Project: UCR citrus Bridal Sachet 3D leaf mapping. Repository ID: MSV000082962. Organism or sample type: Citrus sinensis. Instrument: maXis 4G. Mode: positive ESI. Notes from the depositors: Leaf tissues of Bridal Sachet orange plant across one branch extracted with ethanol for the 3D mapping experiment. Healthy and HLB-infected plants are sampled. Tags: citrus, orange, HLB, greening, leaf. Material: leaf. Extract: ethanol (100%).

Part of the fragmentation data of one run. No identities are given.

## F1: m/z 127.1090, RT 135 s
m/z	84.959	102.022	108.080	109.019	109.100	110.103	127.108
I	64	101	62	67	999	76	174

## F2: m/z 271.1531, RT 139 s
m/z	98.970	133.026	157.081	167.103	210.090	229.081	247.084	271.153
I	40	55	49	60	95	51	42	999

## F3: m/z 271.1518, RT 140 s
m/z	149.011	217.102	247.070	248.922	251.026	255.233	263.012	271.152
I	114	46	71	64	71	68	54	999

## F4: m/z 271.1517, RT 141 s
m/z	93.064	95.046	95.082	130.996	169.988	171.050	173.018	193.036	235.007	237.031	245.037	247.094	249.008	264.907	271.152
I	54	75	91	83	108	83	145	83	100	108	129	162	120	91	999

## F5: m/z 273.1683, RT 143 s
m/z	159.000	162.891	169.032	177.007	198.986	215.122	231.027	235.028	243.001	247.060	273.170
I	38	36	103	50	80	53	53	29	40	42	999

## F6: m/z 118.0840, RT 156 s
m/z	97.988	106.507	118.083
I	79	110	999

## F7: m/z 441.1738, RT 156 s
m/z	146.052	191.899	205.062	239.059	270.858	273.015	287.024	289.039	355.175	373.110	375.149	396.916	397.159	397.186	424.156	424.965	441.179
I	127	78	93	93	93	78	112	122	73	88	97	78	68	88	78	54	999

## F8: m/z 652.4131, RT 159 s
m/z	89.058	133.085	145.045	245.046	253.007	283.180	289.037	346.117	347.079	353.213	383.933	389.012	399.042	400.754	407.212	417.270	425.042	441.261	442.913	485.297	531.217	547.336	551.591	560.802	597.165	635.394	637.375	652.416
I	117	246	71	65	80	61	123	132	295	55	71	74	77	55	61	55	58	61	58	83	68	71	83	74	114	353	105	999

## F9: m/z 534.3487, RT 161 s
m/z	89.058	103.089	147.101	161.114	177.106	189.164	209.101	221.147	228.907	239.151	269.977	306.093	309.194	353.219	374.089	431.040	443.114	462.070	469.742	477.102	488.975	517.305	517.345	518.335	519.344	520.529	531.986	534.353
I	198	95	110	103	132	107	103	110	66	107	81	62	70	62	70	107	77	81	103	77	66	132	239	143	84	92	77	999

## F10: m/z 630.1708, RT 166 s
m/z	85.023	129.053	147.062	153.018	177.055	179.034	281.066	303.086	304.092	325.069	331.098	345.100	359.043	377.054	378.062	395.073	413.122	431.132	449.145	465.145	466.136	476.117	477.123	521.096	611.208	630.169
I	78	165	79	181	209	48	49	999	250	48	124	55	53	82	52	67	69	56	206	303	53	355	100	42	45	239

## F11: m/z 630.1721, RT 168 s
m/z	85.026	129.053	137.052	153.017	154.022	171.026	177.056	188.077	195.026	280.994	287.053	303.089	304.086	306.093	331.067	333.077	377.051	413.111	431.138	449.149	465.142	466.149	476.124	483.109	599.548	611.199	612.197	630.174
I	141	184	113	143	79	120	102	72	67	85	77	999	307	90	69	77	218	113	179	187	412	79	435	72	90	90	82	113

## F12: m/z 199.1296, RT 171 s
m/z	141.055	157.107	176.975	199.127
I	80	149	154	999

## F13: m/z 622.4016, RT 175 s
m/z	107.081	115.035	133.083	175.078	270.983	284.197	290.944	316.988	317.069	331.072	336.972	346.206	347.082	383.370	429.502	444.904	463.061	474.845	522.764	540.008	548.923	553.066	560.037	575.714	605.380	606.379	607.876	622.410
I	111	94	279	86	86	90	90	90	214	103	90	86	116	94	120	107	94	159	99	94	99	180	103	133	347	150	163	999

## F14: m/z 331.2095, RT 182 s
m/z	105.066	117.078	148.103	149.057	177.115	225.039	226.896	235.132	239.042	239.078	246.978	252.961	259.998	271.131	285.033	286.963	290.984	300.130	303.042	303.146	319.093	322.133	328.732	329.193	331.212
I	41	42	35	75	32	29	22	39	25	28	32	53	35	61	19	28	38	28	37	41	26	35	42	453	999

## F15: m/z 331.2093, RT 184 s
m/z	85.014	149.054	155.098	176.040	177.088	190.983	192.920	251.012	252.877	256.951	263.908	290.937	292.150	312.967	324.912	329.193	329.226	331.212
I	26	34	41	43	27	43	24	23	21	34	39	29	26	29	29	252	73	999

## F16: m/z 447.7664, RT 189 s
m/z	89.055	117.065	133.086	144.074	166.084	167.091	168.106	177.114	188.103	189.061	190.123	219.125	236.962	265.166	275.936	283.187	299.179	311.148	325.127	327.210	344.234	347.084	398.990	412.910	428.256	428.762	436.784	439.252
I	737	285	428	380	737	416	285	606	999	285	357	297	571	333	333	357	321	333	321	333	333	416	309	321	333	297	333	856

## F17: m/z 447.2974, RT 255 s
m/z	130.994	250.964	252.978	277.179	337.852	339.012	347.960	353.007	356.939	357.084	373.136	376.872	389.418	390.916	399.249	404.824	406.969	417.973	439.269	445.775	447.296
I	68	37	117	49	49	34	74	51	51	57	49	68	63	46	37	46	37	54	80	46	999

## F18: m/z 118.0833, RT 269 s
m/z	100.031	107.015	112.028	118.082
I	89	104	127	999

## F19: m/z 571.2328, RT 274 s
m/z	109.022	115.030	115.052	117.064	130.999	131.083	147.055	159.114	177.122	190.940	204.910	299.064	305.168	323.174	324.188	324.883	327.190	390.159	397.869	404.906	419.016	427.880	446.838	480.891	513.882	526.515	559.078	571.235
I	64	74	71	113	64	335	180	87	158	110	64	77	77	242	122	93	93	64	87	84	87	77	64	81	110	206	77	999

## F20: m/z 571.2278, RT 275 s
m/z	81.029	117.069	131.000	131.083	147.038	147.115	159.120	160.124	174.991	177.124	183.119	202.123	291.081	300.131	323.177	323.661	350.858	371.155	371.422	386.833	394.042	472.859	510.550	526.510	527.018	531.732	569.302	571.232
I	89	171	73	43	55	48	73	130	46	100	71	48	84	52	121	43	46	114	46	59	64	57	50	164	57	50	84	999

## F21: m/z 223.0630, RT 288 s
m/z	113.960	159.967	163.023	190.960	190.980	192.997	193.015	196.941	207.031	207.165	209.019	211.008	214.991	223.063
I	125	81	125	169	75	169	137	150	106	125	112	112	106	999

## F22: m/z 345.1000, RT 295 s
m/z	105.029	130.997	133.060	133.085	141.055	163.048	168.005	169.010	177.124	203.928	236.935	258.934	270.040	271.033	272.956	285.068	287.058	297.040	308.968	312.036	312.072	313.071	327.087	330.076	343.059	343.120	345.101
I	48	53	60	57	55	41	57	55	60	48	62	65	88	29	74	120	41	129	74	57	100	122	43	136	33	590	999

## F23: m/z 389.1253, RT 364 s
m/z	133.087	141.066	169.011	174.031	180.999	191.021	227.049	245.074	281.072	295.868	301.086	316.059	327.931	328.100	329.673	341.076	342.073	346.025	350.891	359.069	369.325	372.220	372.894	378.928	387.115	387.210	387.333	389.126
I	54	57	68	68	74	65	60	74	60	71	99	108	94	62	79	97	71	71	48	227	65	94	65	74	54	74	79	999

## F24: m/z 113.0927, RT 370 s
m/z	90.933	93.013	95.082	96.085	97.025	99.017	108.009	108.947	110.021	113.093
I	80	80	190	80	90	100	97	53	124	999

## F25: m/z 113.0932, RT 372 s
m/z	90.948	93.017	95.083	96.088	98.010	102.950	110.026	113.092
I	54	280	178	83	83	54	102	999

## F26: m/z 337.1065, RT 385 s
m/z	96.048	203.225	206.035	231.877	241.137	244.997	249.046	263.006	272.998	282.970	295.901	311.044	337.107
I	153	128	103	108	108	128	103	64	133	138	54	89	999

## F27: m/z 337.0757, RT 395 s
m/z	149.014	204.134	204.924	205.007	210.018	242.877	266.910	302.004	306.001	318.113	335.232	337.076
I	98	137	81	141	94	128	102	107	145	64	68	999

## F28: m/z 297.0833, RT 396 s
m/z	132.881	149.005	175.089	180.950	195.942	224.025	225.042	226.039	227.017	227.819	227.954	250.988	260.248	267.001	274.994	283.031	294.918	297.081
I	523	262	571	476	523	380	999	452	880	404	452	357	500	380	571	761	690	404

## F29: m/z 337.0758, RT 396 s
m/z	169.020	177.009	192.984	251.948	269.036	288.951	297.972	323.069	333.712	337.075
I	85	123	98	68	72	98	51	64	77	999

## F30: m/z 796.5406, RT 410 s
m/z	87.042	133.083	135.099	163.108	166.089	177.123	191.991	226.899	234.188	254.128	265.161	292.904	292.931	327.178	334.163	353.227	441.268	458.862	466.805	473.671	507.275	585.400	634.759	644.744	716.930	758.873	780.505	796.542
I	148	124	96	90	102	68	80	56	65	77	71	90	74	68	59	84	68	62	59	80	65	59	80	59	62	62	133	999

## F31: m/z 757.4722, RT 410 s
m/z	93.061	119.047	131.060	175.095	192.974	225.055	255.165	287.151	322.911	371.230	391.191	392.917	404.778	421.213	422.204	442.877	465.250	483.723	493.311	599.886	630.814	647.981	670.753	736.448	751.685	753.552	755.448	757.470
I	87	55	55	82	74	106	63	66	82	55	53	50	55	55	58	66	58	55	50	50	61	63	69	53	53	69	55	999

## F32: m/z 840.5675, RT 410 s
m/z	80.945	90.059	133.086	171.063	173.042	188.116	201.118	233.188	233.216	248.963	338.175	354.214	421.218	423.195	435.804	526.693	581.318	584.806	598.827	645.705	668.944	673.455	692.639	706.949	710.896	712.427	731.558	840.563
I	93	80	253	105	93	80	122	105	114	110	110	80	80	80	93	84	101	89	84	93	97	110	84	80	118	80	80	999

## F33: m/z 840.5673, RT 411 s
m/z	89.055	117.095	121.057	133.088	165.086	263.143	268.182	289.137	299.007	346.187	399.250	453.331	497.787	529.341	532.711	541.397	549.011	585.411	657.250	685.688	709.404	752.791	798.041	809.688	823.547	824.508	824.561	840.569
I	132	44	46	137	40	55	40	44	42	49	49	57	40	42	46	55	46	40	46	49	51	59	48	46	155	42	82	999

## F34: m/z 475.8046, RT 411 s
m/z	80.047	89.055	90.058	133.083	144.077	146.092	147.085	148.081	177.108	191.107	202.108	208.132	230.149	233.889	243.156	254.139	261.129	261.198	271.181	304.195	304.916	305.143	337.731	347.164	348.220	363.177	441.818	443.308
I	396	999	206	262	254	238	293	373	206	357	270	278	246	254	254	285	285	278	317	349	238	246	333	254	571	365	293	246

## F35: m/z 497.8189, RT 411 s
m/z	89.055	116.075	133.083	134.085	147.078	163.027	177.110	188.103	189.046	210.115	221.140	232.128	254.142	259.205	276.155	298.159	304.194	315.221	334.180	345.737	348.227	437.234	438.235	442.739	450.223	478.321	489.307	490.319
I	669	415	990	556	434	283	999	594	302	679	443	452	509	349	292	339	434	368	320	349	292	500	556	330	339	377	735	519

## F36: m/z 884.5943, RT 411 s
m/z	87.038	89.054	103.054	113.126	133.078	133.105	398.875	441.264	481.059	486.352	523.120	534.723	609.473	611.586	728.236	735.006	736.885	742.152	764.723	773.447	775.723	845.058	846.955	861.037	867.580	868.566	870.607	884.597
I	91	254	95	104	177	95	91	109	100	109	145	91	218	91	95	123	132	114	91	91	95	114	95	104	159	191	91	999

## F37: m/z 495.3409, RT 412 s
m/z	89.053	113.128	133.063	133.084	152.122	166.088	177.113	188.104	197.085	208.128	210.120	254.144	259.199	265.161	304.207	311.698	324.739	370.237	421.219	456.809	463.037	465.249	475.130	478.312	481.251	481.272	486.832	493.312
I	363	146	212	848	192	318	262	141	146	151	282	298	232	151	207	151	151	161	161	192	151	212	161	222	161	232	227	999

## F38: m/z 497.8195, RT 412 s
m/z	89.056	133.085	144.073	155.096	175.096	177.111	188.101	199.127	221.137	232.129	244.149	254.142	261.130	265.169	276.156	304.194	323.737	349.189	371.248	388.257	393.207	453.315	476.308	478.319	481.264	489.308	489.810	495.250
I	526	896	591	394	246	999	521	532	241	896	251	374	340	521	423	330	221	226	305	261	300	256	231	266	379	379	231	256

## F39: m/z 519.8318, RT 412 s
m/z	89.056	124.078	133.083	134.084	175.095	177.112	178.106	188.068	188.102	189.129	210.119	211.119	221.140	232.132	243.152	275.148	321.927	348.720	349.180	371.229	437.231	476.288	500.325	501.322	511.376	511.828	512.340	517.857
I	704	552	999	400	456	980	333	323	428	456	400	342	761	590	932	438	400	352	495	704	628	361	333	352	466	514	352	447

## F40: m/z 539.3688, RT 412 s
m/z	89.055	102.064	132.074	133.084	147.081	155.098	166.072	177.115	188.103	210.114	221.139	232.128	253.177	259.204	298.172	305.161	323.931	349.186	393.213	482.283	495.266	504.322	525.279	531.356	532.870	533.329	533.837	537.337
I	971	122	126	337	130	142	126	130	158	264	264	240	183	187	272	191	162	272	142	142	150	203	223	158	162	548	126	999

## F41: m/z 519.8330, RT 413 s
m/z	80.051	89.056	90.067	102.061	133.083	163.077	164.110	177.116	188.096	188.118	199.125	210.117	221.143	252.183	254.146	259.202	261.008	320.189	323.730	337.229	337.724	348.230	370.243	381.254	422.250	444.776	481.260	500.326
I	162	392	152	146	999	152	173	471	157	141	303	178	408	188	502	246	152	167	251	167	178	157	157	152	157	167	225	146

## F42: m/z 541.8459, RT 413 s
m/z	89.051	133.084	144.073	166.081	177.110	221.138	232.126	243.151	254.144	276.154	300.203	313.235	326.707	337.218	343.840	349.178	393.212	395.484	437.285	480.265	481.269	498.495	504.309	507.513	533.335	539.286	539.340	541.839
I	310	879	327	422	973	293	999	405	439	465	439	301	396	301	327	482	284	284	284	319	310	362	301	629	405	525	448	439

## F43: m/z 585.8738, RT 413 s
m/z	80.050	89.057	133.082	165.080	177.110	188.102	193.130	221.142	222.143	232.128	243.149	254.145	259.211	279.709	282.182	293.218	327.196	391.243	391.747	393.205	459.294	525.284	574.879	575.385	577.857	578.359	583.296	583.898
I	296	584	999	288	584	466	279	686	356	559	398	398	449	339	279	296	542	423	347	415	483	559	440	533	533	440	322	305

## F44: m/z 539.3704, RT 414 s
m/z	89.056	133.085	174.087	191.105	199.125	219.126	221.151	243.163	251.926	254.142	265.167	276.877	283.181	288.962	301.717	326.223	367.753	369.893	371.211	409.178	412.286	437.235	451.488	481.268	493.496	527.540	531.356	537.344
I	285	314	80	131	189	83	115	118	86	74	154	77	86	74	99	93	83	90	109	93	83	112	83	118	83	122	179	999

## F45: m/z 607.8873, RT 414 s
m/z	89.049	133.083	144.080	188.101	219.124	221.144	230.165	232.126	254.140	265.162	276.161	295.702	307.184	320.184	393.210	477.332	496.054	504.056	513.334	550.984	577.868	588.384	596.891	599.363	599.863	605.407	606.322	607.892
I	254	999	230	380	373	270	270	270	238	793	389	285	270	254	254	246	365	285	254	270	230	278	412	254	444	404	230	309

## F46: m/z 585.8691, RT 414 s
m/z	133.082	155.100	167.018	171.079	177.113	188.104	191.107	213.956	219.951	243.150	247.150	254.146	259.206	295.690	392.258	393.696	426.922	447.863	482.261	495.877	536.002	553.030	566.365	574.876	577.346	582.381	583.373	583.896
I	999	277	141	132	277	172	150	123	110	123	233	119	211	141	110	114	114	132	119	114	114	114	167	180	264	334	132	154

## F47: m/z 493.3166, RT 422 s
m/z	158.900	159.067	171.067	188.030	233.062	246.924	276.824	278.216	295.126	312.269	321.005	346.851	352.853	370.903	414.909	419.238	422.924	430.255	434.916	444.847	478.313	479.258	483.291	491.254	491.349	493.313
I	62	79	91	87	79	58	104	129	124	58	54	54	62	149	66	170	104	50	95	75	50	50	87	79	50	999

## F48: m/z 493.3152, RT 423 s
m/z	106.074	131.071	133.096	135.090	171.061	184.067	226.947	243.911	278.882	291.007	315.095	348.873	349.180	364.730	369.404	397.803	410.973	419.241	421.223	422.848	430.932	433.836	447.018	448.018	462.191	491.308	491.363	493.314
I	80	66	75	43	53	43	55	64	50	46	69	46	48	82	82	53	73	41	43	59	59	48	53	89	62	41	46	999

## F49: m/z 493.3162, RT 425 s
m/z	155.064	173.051	177.107	189.110	221.189	237.854	280.901	281.919	323.029	327.938	337.235	361.235	383.425	405.014	409.969	422.408	431.052	433.253	434.062	472.029	473.308	481.260	490.380	493.315
I	31	39	44	68	44	41	28	46	48	33	74	57	48	24	33	50	50	44	31	59	46	50	39	999

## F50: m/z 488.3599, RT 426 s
m/z	89.055	107.066	121.064	133.088	177.115	214.924	227.130	231.170	234.202	277.228	278.234	348.213	359.215	360.206	361.215	365.266	373.439	393.046	399.786	414.882	430.973	439.253	453.001	456.770	463.514	466.910	469.507	471.331
I	90	147	100	233	190	109	109	114	95	128	124	128	357	100	124	143	109	119	105	109	95	114	109	124	109	195	119	999

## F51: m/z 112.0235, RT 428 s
m/z	84.010	90.943	93.017	98.906	99.016	100.005	106.012	106.960	112.025
I	120	105	470	190	320	210	160	165	999
